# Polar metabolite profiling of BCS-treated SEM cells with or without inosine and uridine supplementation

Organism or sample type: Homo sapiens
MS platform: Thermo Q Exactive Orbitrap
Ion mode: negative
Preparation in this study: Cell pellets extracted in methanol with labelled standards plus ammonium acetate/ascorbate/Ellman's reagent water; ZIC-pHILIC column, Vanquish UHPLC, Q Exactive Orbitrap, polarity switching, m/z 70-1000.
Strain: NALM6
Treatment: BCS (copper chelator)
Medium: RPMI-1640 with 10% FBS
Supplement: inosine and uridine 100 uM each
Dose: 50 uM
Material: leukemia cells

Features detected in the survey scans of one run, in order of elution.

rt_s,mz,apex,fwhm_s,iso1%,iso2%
665,299.916,2.9e5,13,-,-
665,78.959,2.8e5,31,-,-
665,364.052,2.6e5,18,-,-
665,320.991,1.7e5,13,-,-
665,282.957,1.7e5,13,-,-
665,226.932,1.5e5,11,-,-
665,293.534,1.2e5,18,-,-
665,263.004,1.2e5,25,-,-
665,150.953,8.0e4,14,-,-
665,162.919,8.0e4,11,-,-
665,236.998,5.8e4,13,-,-
665,288.017,5.7e4,9,-,-
665,192.962,5.2e4,6,-,-
667,265.020,6.9e5,24,-,-
667,90.992,5.4e5,16,-,-
667,110.971,5.0e5,16,-,-
667,76.970,3.6e5,11,-,-
667,288.004,3.2e5,18,-,-
667,376.894,2.6e5,11,-,-
667,209.977,2.6e5,16,-,-
667,89.011,1.8e5,8,-,-
667,201.022,1.2e5,20,-,-
667,400.949,1.0e5,26,-,-
667,465.982,9.9e4,16,-,-
667,251.077,9.4e4,20,-,-
667,326.188,8.7e4,19,-,-
667,250.973,8.7e4,40,-,-
667,211.973,7.6e4,9,-,-
667,143.036,7.1e4,18,-,-
667,395.083,6.4e4,25,-,-
667,88.997,5.6e4,6,-,-
667,398.968,4.9e4,14,-,-
667,306.028,4.8e4,9,-,-
668,273.006,1.3e6,16,7,-
668,203.021,4.4e5,15,-,-
668,201.041,4.4e5,20,-,-
668,200.966,3.6e5,16,-,-
668,186.966,2.3e5,19,-,-
668,321.008,1.6e5,15,-,-
668,269.943,1.2e5,16,-,-
668,384.989,1.0e5,14,-,-
668,88.995,1.0e5,14,-,-
668,762.099,8.9e4,13,-,-
668,312.943,7.4e4,11,-,-
668,348.917,7.1e4,12,-,-
668,216.020,5.6e4,12,-,-
668,410.960,5.5e4,11,-,-
668,175.088,5.5e4,9,-,-
669,133.016,1.7e6,24,-,-
669,289.001,1.3e6,18,-,-
669,210.973,1.0e6,16,-,-
669,288.949,7.5e5,16,-,-
669,246.062,6.2e5,14,-,-
669,166.976,6.1e5,16,-,-
669,281.015,4.2e5,27,-,-
669,272.009,3.4e5,18,-,-
669,245.030,3.0e5,24,-,-
669,380.544,1.8e5,13,-,-
669,510.956,1.8e5,13,-,-
669,396.970,1.8e5,13,-,-
669,175.018,1.6e5,22,-,-
669,374.997,1.3e5,16,-,-
669,366.927,1.2e5,15,-,-
669,302.024,1.0e5,13,-,-
669,143.073,6.7e4,15,-,-
669,319.994,6.6e4,9,-,-
669,174.964,5.6e4,7,-,-
670,439.053,4.5e5,16,-,-
670,270.939,3.3e5,20,-,-
670,228.052,2.9e5,12,-,-
670,391.051,2.8e5,33,-,-
670,215.057,2.7e5,19,-,-
670,382.965,1.1e5,18,-,-
670,278.998,9.6e4,24,-,-
670,289.949,9.0e4,12,-,-
670,229.047,8.2e4,15,-,-
670,296.026,7.5e4,14,-,-
670,363.094,7.2e4,9,-,-
670,336.327,6.3e4,8,-,-
671,287.953,2.0e5,18,-,-
671,438.057,1.2e5,15,-,-
671,479.085,4.6e4,8,-,-
672,276.072,1.9e5,13,-,-
672,247.057,1.8e5,12,-,-
672,197.978,1.6e5,15,-,-
672,208.938,1.1e5,13,-,-
672,223.010,6.3e4,12,-,-
674,261.073,3.5e5,15,-,-
674,303.036,2.6e5,26,-,-
674,216.910,2.2e5,12,-,-
674,88.992,1.9e5,14,-,-
674,235.010,1.3e5,29,-,-
674,425.094,1.2e5,40,-,-
674,320.062,7.0e4,11,-,-
675,322.078,6.3e4,8,-,-
676,275.018,4.0e5,13,-,-
676,411.047,2.4e5,31,-,-
676,154.063,1.8e5,96,-,-
676,198.955,1.0e5,47,-,-
676,231.051,9.8e4,28,-,-
676,441.033,9.7e4,42,-,-
676,171.140,7.5e4,34,-,-
676,397.043,6.4e4,9,-,-
676,130.052,5.5e4,8,-,-
677,408.047,1.7e6,28,-,-
677,217.036,5.7e5,21,13,-
677,118.943,2.4e5,22,-,-
677,175.019,1.4e5,24,-,-
677,306.998,1.2e5,41,-,-
677,124.005,5.9e4,11,-,-
677,102.020,5.2e4,9,-,-
677,181.015,4.4e4,6,-,-
678,142.016,4.8e5,19,-,-
678,302.966,3.4e5,14,-,-
678,594.926,1.5e5,18,-,-
678,320.977,7.6e4,21,-,-
678,423.058,6.9e4,29,-,-
680,304.982,1.1e6,20,8,-
680,99.009,8.1e5,15,-,-
680,272.041,7.5e5,15,14,-
680,492.932,7.3e5,31,17,17
680,138.972,3.8e5,14,-,-
680,98.956,2.2e5,29,-,-
680,493.064,1.6e5,29,-,-
680,272.992,1.5e5,31,-,-
680,509.059,1.4e5,20,-,-
680,185.113,1.1e5,76,-,-
680,338.005,9.5e4,29,-,-
680,189.005,5.5e4,7,-,-
681,194.928,1.3e6,20,-,-
681,513.090,6.5e5,18,-,-
681,293.051,6.0e5,22,12,-
681,231.015,2.5e5,18,-,-
681,391.020,2.2e5,15,-,-
681,495.079,1.9e5,15,-,-
681,174.938,1.1e5,32,-,-
681,229.987,1.1e5,45,-,-
681,431.027,8.1e4,12,-,-
681,394.992,8.0e4,31,-,-
681,307.030,7.8e4,14,-,-
681,368.966,7.2e4,20,-,-
682,512.094,1.3e5,27,-,-
682,364.029,1.3e5,14,-,-
682,365.054,1.2e5,44,-,-
682,564.953,1.1e5,15,-,-
682,929.302,9.7e4,21,-,-
682,134.019,7.0e4,7,-,-
682,401.003,5.9e4,8,-,-
682,150.021,4.9e4,12,-,-
683,288.987,2.6e5,29,-,-
683,372.971,1.4e5,20,-,-
683,602.912,1.3e5,13,-,-
683,196.924,1.2e5,16,-,-
683,362.084,1.1e5,11,-,-
683,350.042,1.1e5,14,-,-
683,435.009,8.0e4,26,-,-
683,175.020,7.8e4,12,-,-
683,566.082,7.4e4,13,-,-
683,988.907,7.0e4,7,-,-
684,442.017,1.1e6,16,14,-
684,186.005,1.0e6,19,-,-
684,252.960,3.8e5,13,-,-
684,392.903,3.2e5,15,-,-
684,493.947,3.1e5,9,-,-
684,526.911,1.6e5,15,-,-
684,351.057,1.2e5,29,-,-
684,323.029,9.7e4,12,-,-
684,494.447,8.6e4,11,-,-
684,157.088,6.7e4,11,-,-
684,236.998,6.4e4,16,-,-
684,481.064,5.3e4,21,-,-
685,402.995,1.3e6,14,13,-
685,87.009,8.6e5,39,-,-
685,99.009,8.2e5,6,-,-
685,123.010,5.5e5,18,-,-
685,351.038,3.6e5,18,-,-
685,375.038,2.4e5,21,-,-
685,158.926,1.5e5,19,-,-
685,170.995,1.4e5,21,-,-
685,269.950,9.5e4,15,-,-
685,551.070,7.4e4,21,-,-
685,533.059,6.9e4,13,-,-
685,510.078,6.7e4,16,-,-
685,201.982,6.7e4,9,-,-
685,115.078,6.5e4,19,-,-
685,421.042,6.4e4,12,-,-
685,287.041,6.2e4,11,-,-
685,164.036,4.9e4,11,-,-
687,216.015,1.8e6,20,17,3
687,365.036,1.4e6,16,16,-
687,124.018,1.2e6,16,7,-
687,463.003,9.9e5,15,16,-
687,290.968,6.8e5,14,-,-
687,294.993,6.0e5,18,-,-
687,212.990,3.0e5,14,-,-
687,111.021,2.7e5,14,-,-
687,514.094,1.1e5,22,-,-
687,90.971,1.1e5,21,-,-
687,567.066,1.0e5,32,-,-
687,416.028,7.7e4,16,-,-
687,126.989,6.8e4,16,-,-
688,390.036,1.2e6,26,-,-
688,244.046,2.7e5,14,-,-
688,293.997,1.9e5,14,-,-
688,305.063,1.6e5,14,-,-
688,421.960,1.5e5,11,-,-
688,431.014,1.3e5,16,-,-
688,362.052,1.2e5,27,-,-
688,585.076,1.1e5,15,-,-
688,565.050,7.7e4,15,-,-
688,461.074,7.3e4,25,-,-
688,145.052,7.2e4,15,-,-
688,441.069,7.1e4,18,-,-
688,216.982,6.8e4,15,-,-
688,822.960,6.2e4,12,-,-
688,213.990,5.3e4,11,-,-
688,158.922,5.1e4,8,-,-
688,113.037,4.9e4,13,-,-
689,99.009,8.1e5,13,-,-
689,125.026,6.3e5,19,-,-
689,197.978,2.3e5,19,-,-
689,191.012,1.9e5,16,-,-
689,112.014,1.8e5,16,-,-
689,191.028,1.7e5,15,-,-
689,233.031,1.7e5,31,-,-
689,433.062,1.2e5,45,-,-
689,131.000,1.1e5,31,-,-
689,504.068,7.3e4,16,-,-
689,549.054,6.6e4,20,-,-
689,237.125,5.8e4,15,-,-
689,583.059,5.4e4,13,-,-
690,96.970,1.4e6,33,-,-
690,333.047,1.1e6,27,-,-
690,78.959,4.7e5,25,-,-
690,211.002,9.6e4,28,-,-
690,161.037,7.7e4,9,-,-
690,85.004,5.8e4,11,-,-
691,259.022,3.6e5,14,-,-
691,415.956,2.5e5,15,-,-
691,449.074,2.0e5,19,-,-
691,844.936,1.6e5,12,-,-
691,374.988,9.1e4,8,-,-
691,241.012,7.9e4,20,-,-
691,156.003,6.7e4,6,-,-
691,479.068,5.7e4,11,-,-
692,277.020,1.2e5,21,-,-
692,270.992,1.1e5,34,-,-
692,291.053,9.8e4,20,-,-
692,437.924,8.7e4,13,-,-
692,410.960,8.1e4,28,-,-
694,168.992,7.1e5,15,-,-
694,168.985,3.1e5,40,-,-
694,678.988,1.7e5,13,-,-
694,262.057,1.3e5,13,-,-
694,700.969,1.0e5,7,-,-
694,331.031,9.8e4,34,-,-
694,181.015,8.5e4,14,-,-
695,604.070,8.8e5,14,22,-
695,360.971,4.8e5,18,-,-
695,321.046,3.0e5,22,-,-
695,337.058,3.0e5,21,-,-
695,199.009,2.4e5,41,-,-
695,319.048,2.4e5,20,-,-
695,436.956,2.4e5,18,-,-
695,537.054,2.0e5,16,-,-
695,310.989,1.7e5,15,-,-
695,297.883,1.4e5,34,-,-
695,398.956,1.1e5,20,-,-
695,326.188,9.1e4,16,-,-
695,465.069,9.0e4,31,-,-
695,261.025,8.8e4,16,-,-
695,115.041,8.0e4,42,-,-
695,100.012,5.2e4,18,-,-
696,301.531,1.7e5,6,-,-
696,205.036,1.1e5,14,-,-
696,493.934,1.0e5,14,-,-
696,261.966,5.9e4,15,-,-
696,203.021,5.2e4,6,-,-
696,453.071,4.3e4,16,-,-
697,277.056,4.2e5,16,15,-
697,378.049,1.1e5,24,-,-
697,454.092,9.5e4,19,-,-
697,229.036,9.4e4,31,-,-
697,119.036,8.1e4,13,-,-
697,197.010,6.5e4,11,-,-
697,288.975,6.5e4,9,-,-
697,215.020,6.4e4,27,-,-
697,284.267,5.9e4,19,-,-
698,201.041,4.0e5,14,-,-
698,456.993,1.4e5,14,-,-
698,458.937,1.3e5,21,-,-
698,414.971,7.0e4,21,-,-
700,99.009,8.5e5,6,-,-
700,182.994,1.0e5,20,-,-
700,153.021,1.0e5,39,-,-
700,411.060,8.3e4,16,-,-
700,405.067,7.6e4,6,-,-
700,175.019,6.6e4,7,-,-
700,143.073,5.3e4,6,-,-
701,421.062,7.9e5,18,22,-
701,359.026,3.6e5,16,-,-
701,172.959,3.2e5,26,-,-
701,295.885,2.3e5,14,-,-
701,175.018,1.6e5,12,-,-
701,307.031,1.5e5,19,-,-
701,273.025,1.5e5,19,-,-
701,154.949,1.4e5,9,-,-
701,242.013,9.2e4,35,-,-
701,193.036,8.7e4,7,-,-
701,465.033,7.7e4,8,-,-
701,219.176,5.0e4,11,-,-
702,275.013,1.5e5,27,-,-
702,212.998,1.1e5,19,-,-
702,497.078,7.6e4,25,-,-
702,291.008,6.7e4,14,-,-
702,367.069,6.5e4,13,-,-
703,247.010,1.6e6,14,13,-
703,369.000,3.9e5,20,-,-
703,189.022,1.9e5,22,-,-
703,246.002,1.5e5,9,-,-
703,558.100,1.3e5,11,-,-
703,379.006,1.1e5,38,-,-
703,136.005,7.0e4,6,-,-
704,337.041,1.6e6,13,14,-
704,197.977,1.1e6,4,-,-
704,453.088,3.9e5,25,-,-
704,559.097,3.7e5,19,-,-
704,484.025,2.1e5,9,-,-
704,219.052,1.6e5,20,-,-
704,563.000,1.6e5,9,-,-
704,237.026,1.1e5,14,-,-
704,193.009,9.2e4,13,-,-
705,402.011,3.3e5,20,-,-
705,252.469,2.2e5,8,-,-
705,297.083,2.1e5,14,-,-
705,335.062,2.0e5,56,-,-
705,98.967,1.7e5,48,-,-
705,469.083,1.3e5,13,-,-
705,294.179,1.3e5,6,-,-
705,129.057,9.5e4,21,-,-
705,94.993,9.1e4,34,-,-
707,503.945,6.7e5,16,-,-
707,485.022,4.7e5,13,-,-
707,263.041,2.5e5,29,-,-
707,169.015,1.7e5,46,-,-
707,88.040,8.0e4,19,-,-
708,251.470,1.1e6,16,26,-
708,197.973,1.0e6,18,-,-
708,396.970,2.2e5,29,-,-
709,153.991,6.8e5,9,-,-
709,156.997,4.0e5,19,-,-
709,365.043,3.1e5,15,-,-
709,274.057,1.2e5,13,-,-
710,458.902,1.3e6,31,17,-
710,383.053,7.9e5,20,-,-
710,198.015,4.6e5,20,-,-
710,130.024,4.4e5,19,-,-
710,125.008,4.3e5,24,-,-
710,156.002,4.3e5,18,-,-
710,154.050,2.7e5,22,-,-
710,198.020,2.3e5,7,-,-
710,197.003,2.0e5,26,-,-
710,200.981,1.1e5,8,-,-
711,154.003,5.0e5,22,-,-
711,153.948,2.9e5,20,-,-
711,373.022,2.6e5,20,-,-
711,109.008,2.5e5,18,-,-
711,345.027,2.3e5,11,-,-
711,129.023,1.7e5,7,-,-
711,154.967,1.3e5,18,-,-
711,94.995,1.0e5,11,-,-
712,85.029,1.3e6,19,-,-
712,168.985,9.2e5,22,-,-
712,197.971,6.9e5,22,-,-
712,123.995,2.8e5,18,-,-
712,357.027,2.7e5,16,-,-
712,123.988,1.5e5,15,-,-
712,137.037,1.5e5,42,-,-
714,319.031,1.0e6,20,19,-
714,107.992,6.4e5,16,-,-
714,76.970,4.8e5,246,-,-
714,139.995,4.6e5,25,-,-
714,98.490,4.3e5,11,-,-
714,152.037,1.4e5,54,-,-
715,136.995,1.3e6,22,-,-
715,135.988,9.4e5,15,-,-
715,108.993,7.4e5,19,-,-
715,138.987,7.3e5,22,-,-
715,167.990,5.2e5,27,-,-
715,291.036,3.9e5,24,-,-
715,418.962,3.5e5,12,-,-
715,177.031,3.0e5,16,-,-
715,511.074,2.9e5,27,-,-
715,568.982,1.6e5,13,-,-
716,219.969,7.5e5,21,-,-
716,108.000,7.1e5,22,-,-
716,73.029,2.6e5,19,-,-
716,288.036,1.8e5,8,-,-
716,197.693,1.6e5,20,-,-
716,297.912,1.6e5,6,-,-
